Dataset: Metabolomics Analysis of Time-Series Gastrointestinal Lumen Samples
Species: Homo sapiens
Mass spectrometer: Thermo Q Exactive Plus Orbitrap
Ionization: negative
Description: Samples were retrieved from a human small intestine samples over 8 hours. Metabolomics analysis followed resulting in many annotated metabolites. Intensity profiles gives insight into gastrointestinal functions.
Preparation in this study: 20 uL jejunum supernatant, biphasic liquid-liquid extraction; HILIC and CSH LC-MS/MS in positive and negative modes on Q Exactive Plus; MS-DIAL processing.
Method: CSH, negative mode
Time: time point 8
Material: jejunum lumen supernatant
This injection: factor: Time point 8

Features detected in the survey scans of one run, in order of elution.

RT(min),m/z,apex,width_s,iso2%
2.50,157.1218,3.5e5,8,-
2.50,253.2159,3.2e5,2,-
2.50,358.1497,2.3e5,5,-
2.50,585.5065,1.9e5,2,-
2.51,214.0790,9.4e5,9,-
2.51,345.2602,4.8e5,2,-
2.51,293.1749,4.4e5,3,-
2.51,365.2311,3.2e5,2,-
2.51,176.9477,7.0e5,7,-
2.63,339.2056,1.0e6,2,-
2.63,176.9477,7.3e5,1,-
2.63,419.2820,7.1e5,2,-
2.64,215.0727,1.2e6,7,-
2.64,214.0792,9.1e5,5,-
2.65,140.9998,8.5e5,13,-
2.65,369.2394,5.1e5,3,-
2.65,691.3956,4.8e5,2,-
2.65,155.0000,3.2e5,3,-
2.66,184.0419,2.7e5,2,-
2.66,142.0186,2.4e5,2,-
2.66,139.0053,6.0e5,3,-
2.66,126.9995,3.2e5,2,-
2.67,212.0832,1.2e6,4,-
2.68,358.1490,3.0e5,2,-
2.69,254.9599,6.8e5,6,-
2.71,659.5235,1.4e6,3,-
2.71,281.1644,6.0e5,3,-
2.71,402.2770,5.4e5,5,-
2.73,304.2103,1.1e6,5,-
2.73,156.0108,1.2e6,8,-
2.75,395.2641,8.3e5,3,-
2.75,155.0001,4.2e5,4,-
2.76,378.2741,3.6e5,1,-
2.76,349.2348,3.4e5,2,-
2.77,377.2348,9.8e5,3,-
2.77,379.2310,8.7e5,3,-
2.77,139.0053,6.1e5,4,-
2.77,421.2931,3.2e5,3,-
2.77,211.2256,2.5e5,2,-
2.78,154.9457,1.2e6,5,-
